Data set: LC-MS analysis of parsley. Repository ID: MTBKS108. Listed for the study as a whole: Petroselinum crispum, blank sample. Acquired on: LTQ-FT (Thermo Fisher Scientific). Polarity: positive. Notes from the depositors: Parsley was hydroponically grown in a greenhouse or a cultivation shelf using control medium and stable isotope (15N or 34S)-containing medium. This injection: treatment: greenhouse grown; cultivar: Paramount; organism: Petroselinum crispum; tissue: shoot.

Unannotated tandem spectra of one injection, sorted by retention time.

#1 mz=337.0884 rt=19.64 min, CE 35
| 301.0835 | 999 |
| 319.0701 | 753 |
| 290.9337 | 338 |
| 309.2776 | 161 |
| 175.1751 | 161 |
| 286.9459 | 132 |
| 276.7761 | 127 |
| 203.0795 | 113 |
| 295.7668 | 104 |
| 278.0189 | 100 |
| 273.1315 | 84 |
| 172.9738 | 77 |
| 279.1959 | 75 |
| 319.8799 | 70 |
| 197.1349 | 69 |
| 306.0671 | 64 |
| 248.8732 | 48 |
| 252.2767 | 47 |
| 302.1153 | 41 |
| 261.1206 | 36 |
| 229.1395 | 34 |
| 208.2194 | 34 |
| 269.1403 | 32 |
| 262.9604 | 30 |
| 238.8661 | 24 |
| 232.1287 | 24 |
| 226.9931 | 22 |
| 235.2249 | 22 |

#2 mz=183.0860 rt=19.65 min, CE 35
| 164.9556 | 999 |
| 146.9797 | 527 |
| 165.9961 | 498 |
| 141.8500 | 166 |
| 137.0172 | 118 |
| 128.9989 | 86 |
| 135.9860 | 36 |
| 68.9469 | 33 |
| 110.8902 | 27 |
| 98.9728 | 21 |

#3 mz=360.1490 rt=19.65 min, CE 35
| 324.8923 | 999 |
| 342.8084 | 753 |
| 324.2129 | 192 |
| 289.0154 | 113 |
| 198.1150 | 73 |
| 276.8201 | 59 |
| 179.9353 | 57 |
| 144.9331 | 40 |
| 300.0189 | 34 |
| 163.0505 | 25 |
| 127.0556 | 22 |

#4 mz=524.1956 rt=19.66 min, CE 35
| 182.0142 | 999 |
| 164.9791 | 160 |

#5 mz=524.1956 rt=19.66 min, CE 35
| 182.0670 | 999 |
| 397.1252 | 318 |
| 350.0354 | 201 |
| 508.0081 | 199 |
| 352.1438 | 192 |
| 428.1050 | 145 |
| 392.0721 | 108 |
| 424.0856 | 100 |
| 259.8113 | 82 |
| 384.3486 | 76 |
| 396.0380 | 75 |
| 506.4079 | 72 |
| 508.9847 | 62 |
| 165.0669 | 61 |
| 443.1208 | 61 |
| 363.9867 | 58 |
| 345.2006 | 54 |
| 318.0214 | 44 |
| 420.3470 | 40 |
| 407.1262 | 40 |
| 343.3180 | 37 |
| 346.0493 | 37 |

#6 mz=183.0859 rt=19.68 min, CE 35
| 164.9573 | 999 |
| 146.9811 | 524 |
| 165.9347 | 510 |
| 141.8746 | 159 |
| 136.9700 | 110 |
| 128.9508 | 90 |
| 135.9897 | 40 |
| 110.9722 | 33 |
| 68.9361 | 31 |
| 98.9841 | 23 |

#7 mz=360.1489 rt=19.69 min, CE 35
| 324.8141 | 999 |
| 342.9680 | 781 |
| 342.2139 | 472 |
| 306.8272 | 168 |
| 289.0523 | 92 |
| 163.0792 | 87 |
| 271.9479 | 83 |
| 198.1574 | 79 |
| 180.0313 | 51 |
| 287.0518 | 36 |
| 182.0166 | 32 |
| 258.9153 | 30 |
| 126.9328 | 26 |
| 316.0486 | 20 |

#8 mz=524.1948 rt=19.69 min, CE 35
| 182.0189 | 999 |
| 165.0074 | 139 |

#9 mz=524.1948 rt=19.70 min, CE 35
| 182.0988 | 999 |
| 165.0425 | 627 |
| 183.0702 | 567 |
| 391.9105 | 316 |
| 436.0959 | 258 |
| 349.9785 | 197 |
| 395.3643 | 179 |
| 428.1013 | 111 |
| 508.0354 | 110 |
| 261.9719 | 110 |
| 352.0157 | 99 |
| 397.3413 | 79 |
| 243.8774 | 74 |
| 412.1132 | 74 |
| 345.0462 | 68 |
| 167.0304 | 58 |
| 275.8976 | 53 |
| 316.1751 | 48 |
| 446.2992 | 48 |
| 497.6995 | 34 |

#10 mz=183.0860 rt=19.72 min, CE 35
| 165.0035 | 999 |
| 147.0559 | 508 |
| 166.0336 | 395 |
| 141.9624 | 149 |
| 137.0870 | 102 |
| 128.9678 | 91 |
| 136.0434 | 45 |
| 110.9218 | 30 |
| 98.9326 | 23 |

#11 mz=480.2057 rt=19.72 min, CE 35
| 182.0679 | 999 |
| 165.0244 | 162 |
| 147.0191 | 42 |
| 136.0628 | 21 |

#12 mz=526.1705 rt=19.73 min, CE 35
| 181.9899 | 999 |
| 428.0907 | 262 |
| 352.1906 | 251 |
| 183.1335 | 237 |
| 184.0546 | 179 |
| 396.9169 | 139 |
| 508.0971 | 138 |
| 463.5498 | 131 |
| 434.0390 | 128 |
| 344.1302 | 118 |
| 332.9716 | 109 |
| 479.9890 | 99 |
| 350.0844 | 90 |
| 498.2106 | 69 |
| 247.9626 | 63 |
| 317.3342 | 60 |
| 465.8584 | 51 |
| 304.0016 | 42 |
| 346.0483 | 42 |
| 379.2291 | 39 |
| 336.9440 | 29 |

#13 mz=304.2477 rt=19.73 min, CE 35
| 286.0832 | 999 |
| 286.9733 | 594 |
| 199.1544 | 123 |
| 263.0101 | 106 |
| 289.2553 | 71 |
| 275.9610 | 57 |
| 257.9830 | 54 |
| 268.1560 | 48 |
| 134.0047 | 45 |
| 262.1913 | 37 |
| 244.8671 | 36 |
| 240.2064 | 34 |
| 221.1545 | 29 |
| 170.8573 | 26 |
| 216.0715 | 26 |
| 223.1047 | 26 |

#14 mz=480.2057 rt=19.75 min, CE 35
| 182.1064 | 999 |
| 165.0452 | 145 |
| 147.0326 | 47 |

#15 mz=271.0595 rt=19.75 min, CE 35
| 152.8948 | 999 |
| 253.1113 | 603 |
| 230.0180 | 478 |
| 203.0664 | 430 |
| 229.1119 | 296 |
| 252.1272 | 247 |
| 225.1427 | 197 |
| 119.0258 | 127 |
| 243.1652 | 113 |
| 121.0101 | 79 |
| 262.1854 | 78 |
| 211.0579 | 77 |
| 144.9731 | 73 |
| 224.1517 | 59 |
| 211.9617 | 55 |
| 162.9926 | 52 |
| 177.0233 | 47 |
| 235.2205 | 42 |
| 185.1944 | 37 |
| 147.0524 | 36 |
| 201.1195 | 35 |
| 158.1279 | 33 |
| 247.1136 | 33 |
| 125.9577 | 31 |
| 187.2087 | 29 |
| 250.9584 | 28 |
| 197.2053 | 26 |
| 130.9723 | 25 |
| 173.1555 | 24 |
| 227.0201 | 22 |
| 226.0780 | 22 |
| 168.9702 | 21 |
| 108.8710 | 20 |

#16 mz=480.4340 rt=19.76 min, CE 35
| 182.0304 | 999 |
| 165.0290 | 171 |
| 146.9752 | 22 |

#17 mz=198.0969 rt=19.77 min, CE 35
| 82.9955 | 999 |
| 97.0191 | 916 |
| 180.0587 | 905 |
| 81.0106 | 649 |
| 107.0025 | 584 |
| 94.9490 | 581 |
| 121.0531 | 557 |
| 68.9824 | 527 |
| 93.0253 | 415 |
| 110.9864 | 376 |
| 113.9411 | 367 |
| 100.0576 | 365 |
| 128.0690 | 335 |
| 163.0672 | 296 |
| 124.9887 | 277 |
| 78.9274 | 227 |
| 85.9178 | 201 |
| 67.0258 | 185 |
| 181.0407 | 173 |
| 109.1357 | 156 |
| 156.0567 | 124 |
| 139.0916 | 121 |
| 71.9472 | 114 |
| 85.0041 | 96 |
| 134.9941 | 93 |
| 152.0071 | 92 |
| 142.0820 | 87 |
| 71.0583 | 86 |
| 137.9563 | 80 |
| 98.9956 | 72 |
| 124.1335 | 65 |
| 189.1317 | 58 |
| 154.0062 | 56 |
| 102.0749 | 42 |
| 137.0459 | 42 |
| 170.0159 | 38 |

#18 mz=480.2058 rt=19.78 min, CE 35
| 182.0024 | 999 |
| 165.0398 | 188 |
| 147.0062 | 36 |
| 136.0670 | 27 |

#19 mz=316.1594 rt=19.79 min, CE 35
| 298.9427 | 999 |
| 298.2370 | 424 |
| 274.9271 | 61 |
| 100.9654 | 53 |
| 182.0724 | 39 |
| 271.0563 | 28 |
| 270.0234 | 26 |

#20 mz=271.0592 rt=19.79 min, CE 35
| 152.9872 | 999 |
| 202.9494 | 842 |
| 253.0514 | 620 |
| 230.0485 | 429 |
| 243.2267 | 348 |
| 229.0355 | 332 |
| 225.1159 | 259 |
| 119.0103 | 215 |
| 144.9455 | 158 |
| 235.0903 | 152 |
| 252.0782 | 151 |
| 201.1110 | 133 |
| 215.1539 | 129 |
| 211.0947 | 119 |
| 241.1747 | 100 |
| 187.1931 | 97 |
| 121.0744 | 94 |
| 163.0309 | 83 |
| 108.9359 | 64 |
| 154.0022 | 63 |
| 177.1344 | 60 |
| 107.0611 | 51 |
| 148.9636 | 49 |
| 242.0292 | 47 |
| 205.9401 | 43 |
| 171.0500 | 43 |
| 247.7493 | 43 |
| 173.1154 | 42 |
| 254.0875 | 42 |
| 173.9165 | 35 |
| 224.1910 | 29 |
| 261.7155 | 28 |
| 226.1612 | 25 |
| 227.1254 | 25 |
| 244.2512 | 24 |
| 197.0705 | 24 |

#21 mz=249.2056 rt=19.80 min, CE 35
| 173.0340 | 999 |
| 114.9092 | 370 |
| 231.0645 | 235 |
| 116.9310 | 88 |
| 100.8589 | 77 |
| 175.0846 | 59 |
| 189.0518 | 42 |
| 193.0542 | 42 |
| 203.0730 | 31 |
| 213.0309 | 28 |
| 220.9675 | 28 |
| 232.0605 | 25 |
| 204.0025 | 23 |

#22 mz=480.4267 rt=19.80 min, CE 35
| 181.9840 | 999 |
| 165.0090 | 157 |
| 147.0098 | 36 |

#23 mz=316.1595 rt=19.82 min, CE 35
| 298.7729 | 999 |
| 136.8707 | 218 |
| 297.7716 | 105 |
| 100.9023 | 41 |
| 274.8969 | 39 |

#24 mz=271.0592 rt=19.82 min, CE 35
| 152.9347 | 999 |
| 203.0529 | 704 |
| 253.2057 | 356 |
| 230.0478 | 290 |
| 229.1872 | 240 |
| 145.0650 | 189 |
| 252.2645 | 165 |
| 243.1396 | 122 |
| 225.2128 | 119 |
| 226.1015 | 88 |
| 118.9787 | 74 |
| 187.1306 | 72 |
| 130.0708 | 67 |
| 108.9960 | 64 |
| 235.1127 | 57 |
| 234.1163 | 53 |
| 183.0656 | 50 |
| 185.0466 | 48 |
| 147.1849 | 44 |
| 120.8877 | 44 |
| 163.0635 | 42 |
| 242.1034 | 42 |
| 82.9875 | 40 |
| 215.0978 | 39 |
| 204.0896 | 36 |
| 250.1092 | 36 |
| 176.9362 | 33 |
| 193.2144 | 30 |
| 197.1495 | 29 |
| 135.1356 | 29 |
| 162.1550 | 26 |
| 146.1163 | 23 |
| 240.1250 | 23 |
| 199.1628 | 23 |
| 149.0162 | 22 |
| 262.0840 | 22 |

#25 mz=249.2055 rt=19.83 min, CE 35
| 172.9923 | 999 |
| 114.9511 | 311 |
| 231.0019 | 203 |
| 116.9669 | 116 |
| 174.9636 | 60 |
| 100.9014 | 55 |
| 193.1608 | 42 |
| 231.9517 | 39 |
| 202.8719 | 38 |

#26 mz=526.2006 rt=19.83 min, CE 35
| 182.1746 | 999 |
| 363.8363 | 170 |
| 183.1118 | 166 |
| 352.2086 | 164 |
| 184.0049 | 131 |
| 259.9896 | 130 |
| 507.8776 | 127 |
| 480.8004 | 124 |
| 349.2488 | 117 |
| 407.0683 | 104 |
| 427.9108 | 102 |
| 334.1385 | 101 |
| 350.2300 | 96 |
| 379.1955 | 95 |
| 346.1918 | 92 |
| 300.3255 | 87 |
| 250.9554 | 83 |
| 165.1895 | 81 |
| 303.7578 | 65 |
| 410.4766 | 58 |
| 354.1499 | 58 |
| 314.6699 | 57 |
| 381.6889 | 50 |
| 421.0020 | 32 |

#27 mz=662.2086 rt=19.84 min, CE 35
| 479.0173 | 999 |
| 286.9599 | 661 |
| 305.0096 | 504 |
| 322.7213 | 483 |
| 415.0088 | 268 |
| 450.7262 | 262 |
| 608.6746 | 199 |
| 302.9752 | 143 |
| 258.9686 | 121 |
| 478.4039 | 100 |
| 241.1764 | 94 |
| 388.9307 | 80 |
| 397.1545 | 75 |
| 498.8155 | 74 |
| 496.8633 | 69 |
| 510.6069 | 69 |
| 321.2143 | 61 |
| 269.0568 | 61 |
| 407.2780 | 57 |
| 433.1047 | 51 |
| 371.3132 | 50 |
| 451.3462 | 49 |
| 528.1201 | 45 |
| 333.1055 | 43 |
| 460.3286 | 42 |
| 438.5235 | 39 |
| 590.2055 | 38 |
| 474.2402 | 34 |
| 531.2847 | 34 |
| 504.6755 | 31 |
| 379.2593 | 30 |
| 481.0243 | 30 |
| 461.3629 | 26 |
| 233.1969 | 24 |
| 285.7225 | 23 |
| 257.2500 | 23 |

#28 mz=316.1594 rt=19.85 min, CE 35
| 298.9287 | 999 |
| 136.8734 | 231 |
| 298.1935 | 134 |
| 182.0480 | 23 |
| 274.9469 | 23 |
| 100.8848 | 22 |

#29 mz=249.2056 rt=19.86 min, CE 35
| 173.1045 | 999 |
| 114.9339 | 391 |
| 231.0626 | 281 |
| 116.9399 | 137 |
| 175.0853 | 75 |
| 100.9886 | 51 |
| 193.0713 | 39 |
| 204.0982 | 31 |
| 133.0082 | 30 |
| 189.1732 | 27 |
| 232.0216 | 26 |
| 202.8609 | 20 |

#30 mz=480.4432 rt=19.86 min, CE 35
| 181.9704 | 999 |
| 165.0523 | 156 |
| 146.9510 | 37 |
| 135.9878 | 24 |
